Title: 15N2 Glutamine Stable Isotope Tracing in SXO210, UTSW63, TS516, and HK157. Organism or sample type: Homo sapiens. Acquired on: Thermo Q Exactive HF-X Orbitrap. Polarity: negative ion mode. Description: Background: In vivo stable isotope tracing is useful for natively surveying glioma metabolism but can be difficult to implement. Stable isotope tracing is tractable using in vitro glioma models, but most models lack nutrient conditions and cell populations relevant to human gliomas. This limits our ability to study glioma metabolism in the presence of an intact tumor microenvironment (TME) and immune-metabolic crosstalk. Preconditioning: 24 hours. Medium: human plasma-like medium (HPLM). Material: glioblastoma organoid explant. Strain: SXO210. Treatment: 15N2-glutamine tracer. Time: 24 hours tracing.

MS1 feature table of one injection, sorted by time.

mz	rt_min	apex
147.030	7.68	8.7e4
72.009	7.68	8.5e4
227.092	7.68	7.2e4
269.212	7.68	6.4e4
162.019	7.68	5.6e4
255.238	7.68	5.5e4
144.030	7.68	4.7e4
188.021	7.70	5.5e5
156.998	7.70	3.9e5
215.056	7.70	2.2e5
190.018	7.70	2.0e5
96.977	7.70	1.5e5
166.013	7.70	8.2e4
242.985	7.70	7.5e4
123.056	7.70	7.4e4
87.020	7.70	5.6e4
145.999	7.70	5.2e4
172.098	7.70	4.1e4
211.001	7.72	1.7e5
203.994	7.72	1.2e5
361.007	7.72	1.2e5
166.981	7.72	1.1e5
165.036	7.72	8.5e4
94.998	7.72	6.6e4
246.947	7.72	5.9e4
164.980	7.74	6.8e5
332.859	7.74	1.9e5
165.008	7.74	1.4e5
297.972	7.74	1.3e5
283.191	7.74	1.1e5
189.077	7.74	6.4e4
292.072	7.76	4.7e5
140.071	7.76	3.7e5
176.826	7.76	2.7e5
330.861	7.76	1.9e5
184.061	7.76	1.8e5
294.069	7.76	1.5e5
197.808	7.76	1.5e5
253.883	7.76	1.4e5
312.172	7.76	9.9e4
329.124	7.76	8.0e4
174.827	7.78	6.0e5
80.965	7.78	4.0e5
167.836	7.78	3.2e5
136.863	7.78	3.0e5
150.886	7.78	1.9e5
195.811	7.78	1.5e5
89.037	7.78	1.3e5
74.962	7.78	1.2e5
216.088	7.78	6.8e4
101.058	7.78	5.9e4
135.945	7.80	7.0e5
164.979	7.80	6.8e5
165.015	7.80	5.7e5
212.928	7.80	4.2e5
176.826	7.80	4.1e5
131.957	7.80	3.7e5
196.065	7.80	2.6e5
434.892	7.80	2.6e5
88.042	7.80	2.5e5
168.036	7.80	2.2e5
112.896	7.80	2.2e5
334.912	7.80	2.1e5
309.171	7.80	1.6e5
92.944	7.80	1.5e5
133.954	7.80	1.4e5
165.002	7.80	1.3e5
99.020	7.80	1.1e5
357.915	7.80	1.0e5
141.019	7.80	7.5e4
343.995	7.80	6.9e4
149.045	7.80	6.9e4
191.056	7.80	6.6e4
77.864	7.80	6.3e4
77.841	7.80	5.7e4
197.958	7.82	6.8e5
313.908	7.82	4.8e5
199.954	7.82	3.9e5
165.057	7.82	3.1e5
148.864	7.82	1.6e5
347.075	7.82	1.3e5
112.040	7.82	1.3e5
144.869	7.84	4.4e5
287.911	7.84	4.2e5
159.066	7.84	3.1e5
157.050	7.84	2.9e5
366.886	7.84	2.1e5
346.891	7.84	2.0e5
126.031	7.84	1.9e5
290.905	7.84	1.4e5
113.061	7.84	1.3e5
126.904	7.84	7.0e4
187.097	7.85	5.7e5
145.050	7.85	5.3e5
112.985	7.85	4.7e5
142.051	7.85	4.0e5
335.902	7.85	2.7e5
143.035	7.85	2.5e5
234.921	7.85	2.3e5
130.051	7.85	2.1e5
